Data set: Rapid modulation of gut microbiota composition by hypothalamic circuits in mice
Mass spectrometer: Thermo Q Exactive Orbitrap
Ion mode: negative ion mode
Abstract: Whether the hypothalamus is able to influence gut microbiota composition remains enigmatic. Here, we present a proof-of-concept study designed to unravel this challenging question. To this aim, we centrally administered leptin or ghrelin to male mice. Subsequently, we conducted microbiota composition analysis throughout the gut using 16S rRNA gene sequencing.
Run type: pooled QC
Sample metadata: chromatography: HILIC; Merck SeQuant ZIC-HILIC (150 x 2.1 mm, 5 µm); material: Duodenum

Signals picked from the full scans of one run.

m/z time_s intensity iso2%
256.0594 478 3.4e5 -
190.9294 478 3.4e5 -
399.2619 478 2.2e5 -
253.0316 478 1.6e5 -
96.0100 478 1.5e5 -
146.9399 478 1.1e5 -
72.9932 478 1.0e5 -
187.9425 478 9.2e4 -
187.0984 478 6.4e4 -
443.2877 478 6.2e4 -
122.0261 478 5.9e4 -
140.0365 478 5.6e4 -
221.0307 478 5.1e4 -
160.0417 478 5.1e4 -
314.2086 481 5.3e5 -
220.0831 481 2.3e5 -
326.2088 481 1.7e5 -
510.3295 481 1.5e5 -
228.9826 481 1.4e5 -
152.9970 481 1.2e5 -
132.0137 481 6.8e4 -
178.9782 481 6.0e4 -
88.0046 481 5.0e4 -
289.0679 481 4.7e4 -
450.2864 481 4.7e4 -
852.5794 484 6.7e5 -
155.0110 484 3.8e5 -
325.2387 484 4.9e4 -
411.2615 488 1.3e5 -
856.6041 488 1.2e5 -
150.0241 488 7.5e4 -
471.2825 488 5.6e4 -
385.2458 494 3.8e5 -
524.2983 494 2.8e5 -
256.0939 494 1.7e5 -
397.2459 498 4.7e5 -
358.1984 498 3.6e5 -
441.2719 498 1.8e5 -
161.0467 498 1.5e5 -
514.3239 498 8.8e4 -
470.2980 498 4.6e4 -
344.2193 501 6.7e5 -
332.1650 501 2.8e5 -
372.2142 501 2.3e5 -
89.1762 501 7.7e4 -
776.5480 501 6.4e4 -
213.1250 504 2.9e5 -
334.1773 504 2.6e5 -
778.5633 504 1.9e5 -
571.3462 504 1.1e5 -
528.2817 504 7.9e4 -
180.0168 507 4.9e5 -
248.1142 507 3.8e5 -
188.0936 507 2.9e5 -
144.1042 507 2.5e5 -
592.2256 507 2.3e5 -
273.0200 507 1.3e5 -
229.0061 507 1.3e5 -
91.0158 507 9.0e4 -
140.0114 507 7.9e4 -
676.3400 507 6.9e4 -
324.1929 507 3.7e4 -
184.0754 511 7.2e5 -
132.9930 511 4.2e5 -
211.0941 511 2.7e5 -
238.1298 511 2.6e5 -
186.0724 511 2.1e5 -
166.9947 511 2.0e5 -
268.0825 511 1.1e5 -
195.1013 511 1.0e5 -
280.2363 511 3.6e4 -
148.0252 511 2.8e4 -
357.2146 514 8.0e5 -
220.0831 514 7.8e5 -
237.0255 514 6.8e5 -
129.0207 514 5.5e5 -
427.2563 514 5.3e5 -
99.0097 514 4.8e5 -
101.0255 514 4.7e5 -
383.2301 514 4.1e5 -
227.1407 514 3.9e5 -
261.1242 514 3.5e5 -
255.0722 514 3.3e5 -
142.9998 514 3.0e5 -
298.1772 514 3.0e5 -
111.0102 514 2.6e5 -
276.0175 514 2.6e5 -
412.2200 514 2.3e5 -
500.3086 514 1.9e5 -
456.2826 514 1.9e5 -
415.2201 514 1.9e5 -
362.1753 514 1.9e5 -
486.2928 514 1.7e5 -
239.0775 514 1.6e5 -
405.2144 514 1.5e5 -
112.9895 514 1.4e5 -
226.0653 514 1.4e5 -
143.0362 514 1.3e5 -
120.0138 514 1.2e5 -
172.9587 514 1.1e5 -
85.0300 514 1.0e5 -
461.2401 514 9.1e4 -
269.0873 514 9.0e4 -
403.2016 514 7.0e4 -
137.0369 514 6.9e4 -
194.0833 514 5.7e4 -
541.3359 514 4.3e4 -
122.0260 514 4.3e4 -
302.1721 514 4.0e4 -
94.0054 514 3.9e4 -
114.9911 514 3.6e4 -
73.9708 514 3.2e4 -
128.9343 517 7.7e5 -
289.0692 517 5.2e5 -
68.9958 517 5.1e5 -
154.9998 517 5.0e5 -
415.2561 517 3.7e5 -
407.2062 517 3.0e5 -
190.9294 517 2.6e5 -
191.0205 517 1.8e5 -
232.9313 517 1.5e5 -
454.2667 517 1.4e5 -
442.2672 517 1.4e5 -
152.9874 517 7.9e4 -
203.9372 517 7.7e4 -
327.0937 517 7.7e4 -
557.3308 517 7.2e4 -
528.2375 517 6.9e4 -
285.0828 517 5.9e4 -
138.0321 517 5.8e4 -
140.0365 517 4.6e4 -
165.0315 517 4.5e4 -
156.0063 517 4.4e4 -
190.0552 517 3.9e4 -
166.0157 517 3.7e4 -
158.0582 517 3.6e4 -
136.0528 517 3.5e4 -
172.0263 517 3.3e4 -
125.9301 517 2.8e4 -
86.0001 520 5.4e5 -
242.0521 520 4.8e5 -
468.2824 520 4.2e5 -
294.6013 520 4.0e5 -
82.9546 520 3.2e5 -
296.6171 520 2.6e5 -
182.9829 520 2.1e5 -
482.2980 520 1.9e5 -
135.9722 520 1.5e5 -
391.1989 520 1.4e5 -
187.9426 520 1.3e5 -
80.9656 520 1.3e5 -
113.9902 520 1.2e5 -
96.0100 520 1.1e5 -
502.2671 520 7.5e4 -
127.0162 520 7.4e4 -
205.0360 520 7.0e4 -
183.0052 520 6.1e4 -
109.0420 520 6.0e4 -
144.9930 520 5.3e4 -
191.0107 520 3.4e4 -
530.3189 520 3.2e4 -
387.2249 523 8.0e5 -
288.6193 523 6.4e5 -
423.2017 523 5.7e5 -
237.1014 523 5.6e5 -
239.0984 523 1.7e5 -
578.2463 523 1.6e5 -
496.2730 523 1.3e5 -
332.2095 523 3.8e4 -
366.1804 527 7.4e5 34
316.1879 527 6.7e5 -
352.1647 527 4.6e5 -
343.1991 527 4.3e5 -
687.5400 527 2.3e5 -
124.0165 527 2.2e5 -
228.9826 527 9.9e4 -
90.9852 527 3.5e4 -
233.0968 530 4.7e5 -
145.0154 530 2.4e5 -
413.2407 530 2.2e5 -
443.2515 530 1.7e5 -
390.1706 530 1.4e5 -
242.0786 530 1.1e5 -
212.9991 530 1.0e5 -
381.1723 530 1.0e5 -
244.1193 530 8.9e4 -
138.0209 530 8.6e4 -
92.9755 530 7.0e4 -
380.1792 530 6.3e4 -
100.0049 530 4.7e4 -
114.0209 530 4.2e4 -
124.9563 530 3.8e4 -
94.0122 530 3.5e4 -
192.0345 533 7.2e5 -
358.1986 533 5.8e5 -
451.2158 533 5.3e5 -
393.1910 533 4.5e5 36
221.9033 533 4.5e5 -
244.0675 533 3.4e5 -
228.0107 533 3.1e5 -
429.2355 533 2.7e5 -
579.3060 533 2.7e5 -
498.2925 533 2.5e5 -
389.1862 533 2.5e5 -
211.0021 533 2.4e5 -
245.0071 533 2.2e5 -
340.1110 533 2.2e5 -
453.2121 533 2.0e5 -
174.0467 533 1.8e5 -
472.2766 533 1.8e5 -
304.1338 533 1.8e5 -
182.9983 533 1.5e5 -
160.8355 533 1.3e5 -
176.0437 533 1.1e5 -
394.1757 533 1.0e5 -
230.0076 533 9.7e4 -
513.3040 533 8.6e4 -
126.0210 533 7.9e4 -
189.8589 533 6.6e4 -
226.0130 533 6.3e4 -
113.0006 533 6.0e4 -
127.0050 533 4.9e4 -
115.0414 533 4.1e4 -
283.0783 536 7.2e5 -
245.9844 536 4.3e5 -
473.2615 536 1.2e5 -
91.0110 536 1.1e5 -
194.0136 536 9.4e4 -
247.0039 536 6.7e4 -
327.2331 536 4.7e4 -
175.0215 536 3.3e4 -
269.1086 540 3.0e5 -
187.1097 540 2.2e5 -
566.3470 543 6.3e5 -
431.2513 543 3.4e5 -
428.2520 543 3.3e5 -
467.2277 543 2.4e5 -
411.1478 543 8.1e4 -
356.1578 543 7.3e4 -
528.2858 546 6.1e5 -
384.1368 546 6.0e5 -
514.2846 546 5.3e5 -
352.1648 546 3.6e5 -
288.9751 546 3.5e5 -
316.1880 546 3.1e5 -
386.1337 546 2.0e5 -
464.2282 546 1.2e5 -
458.2620 546 1.0e5 -
552.2834 546 1.0e5 -
539.3181 546 7.8e4 -
375.1709 546 7.3e4 -
455.1735 546 6.4e4 -
132.0314 546 4.5e4 -
272.1614 550 6.5e5 -
308.1382 550 6.1e5 -
181.0727 550 6.0e5 -
154.0587 550 3.8e5 -
262.0134 550 3.1e5 -
407.2071 550 2.0e5 -
381.2144 550 2.0e5 -
500.2722 550 1.4e5 -
180.0346 550 1.1e5 -
284.1614 550 1.1e5 -
187.0203 550 1.1e5 -
445.2668 550 7.3e4 -
112.0417 550 6.8e4 -
187.0732 550 4.2e4 -
209.9349 553 3.2e5 -
275.0536 553 3.1e5 -
309.1125 553 2.8e5 -
286.9117 553 2.6e5 -
92.9287 553 1.8e5 -
159.8462 553 1.1e5 -
277.0506 553 1.0e5 -
168.8331 553 9.0e4 -
82.9687 553 8.3e4 -
123.9505 556 7.9e5 -
74.9404 556 6.0e5 -
108.9211 556 5.3e5 -
106.9239 556 5.0e5 -
90.9814 556 2.4e5 -
127.9447 556 2.2e5 -
80.9558 556 1.6e5 -
84.9766 556 1.6e5 -
215.0503 556 1.3e5 -
80.9952 556 8.0e4 -
80.9657 559 5.1e5 -
80.9779 559 4.4e5 -
80.9789 559 2.5e5 -
217.0194 559 2.1e5 -
134.8959 559 1.5e5 -
94.9259 559 1.2e5 -
125.0022 559 6.9e4 -
745.1729 559 5.6e4 -
317.0647 563 3.2e5 -
200.9555 563 2.1e5 -
210.9839 563 1.6e5 -
168.9821 563 1.3e5 -
162.8309 563 1.2e5 -
319.0618 563 1.2e5 -
153.8698 563 9.4e4 -
117.0229 563 6.8e4 -
160.0627 563 5.6e4 -
161.0103 563 5.6e4 -
82.9546 566 6.2e5 -
140.9873 566 6.2e5 -
302.1721 566 5.9e5 -
134.8664 566 5.9e5 -
338.1487 566 5.4e5 -
71.0139 566 5.2e5 -
223.0860 566 4.7e5 -
209.0673 566 4.6e5 -
165.8376 566 3.7e5 -
258.1091 566 3.4e5 -
228.0003 566 3.0e5 -
208.9865 566 3.0e5 -
205.8404 566 2.6e5 -
340.1461 566 2.2e5 -
207.8372 566 1.9e5 -
453.2119 566 1.5e5 -
295.1061 566 1.5e5 -
355.1988 566 1.3e5 -
103.0048 566 1.2e5 -
177.9140 566 1.1e5 -
197.0229 566 1.1e5 -
425.1990 566 1.1e5 -
417.2354 566 1.1e5 -
125.8740 566 1.0e5 -
180.9006 566 9.3e4 -
90.9932 566 8.2e4 -
327.0943 566 7.0e4 -
209.8345 566 6.8e4 -
144.0314 566 6.7e4 -
121.0056 566 6.1e4 -
69.0094 566 4.9e4 -
409.1860 569 7.3e5 -
411.1474 569 6.0e5 -
375.1710 569 4.6e5 -
432.1920 569 3.2e5 -
272.0619 569 3.2e5 -
223.9004 569 2.7e5 -
136.8644 569 2.7e5 -
411.1825 569 2.6e5 -
459.2461 569 2.3e5 -
196.8120 569 2.2e5 -
257.0697 569 2.0e5 -
361.0907 569 1.4e5 -
113.9902 569 1.3e5 -
96.9706 569 9.5e4 -
494.2381 569 7.9e4 -
84.0096 569 7.4e4 -
119.9482 569 6.4e4 -
441.1582 569 6.1e4 -
160.8979 569 5.7e4 -
124.0164 569 5.2e4 -
327.2332 569 4.9e4 -
172.0268 569 4.2e4 -
193.8163 572 6.9e5 -
253.8269 572 4.5e5 -
258.8187 572 4.3e5 -
130.9585 572 4.1e5 -
256.8219 572 4.1e5 -
219.8458 572 3.6e5 -
261.8130 572 3.4e5 -
299.0984 572 3.2e5 -
221.8428 572 2.8e5 -
415.2197 572 2.3e5 -
228.9990 572 1.9e5 -
454.2668 572 1.8e5 -
203.7997 572 1.4e5 -
260.8158 572 1.2e5 -
222.9032 572 1.2e5 -
458.2620 572 9.0e4 -
194.1041 572 8.0e4 -
159.0673 572 6.3e4 -
219.9086 572 5.2e4 -
293.1140 576 6.9e5 -
210.9322 576 3.8e5 -
84.9518 576 3.5e5 -
133.0102 576 3.0e5 -
146.0834 576 1.7e5 -
170.8719 576 1.7e5 -
132.9557 576 1.6e5 -
414.2358 576 1.5e5 -
138.9719 576 1.3e5 -
157.9773 576 7.2e4 -
450.2121 576 6.5e4 -
328.1877 576 6.2e4 -
137.0257 576 4.5e4 -
116.0730 579 7.7e5 -
140.9873 579 6.3e5 -
385.2093 579 4.9e5 -
316.1515 579 4.7e5 -
290.1178 579 2.7e5 -
403.2200 579 2.6e5 -
642.3475 579 2.2e5 -
320.1285 579 2.2e5 -
172.9588 579 2.2e5 -
444.2460 579 2.1e5 -
66.0097 579 2.1e5 -
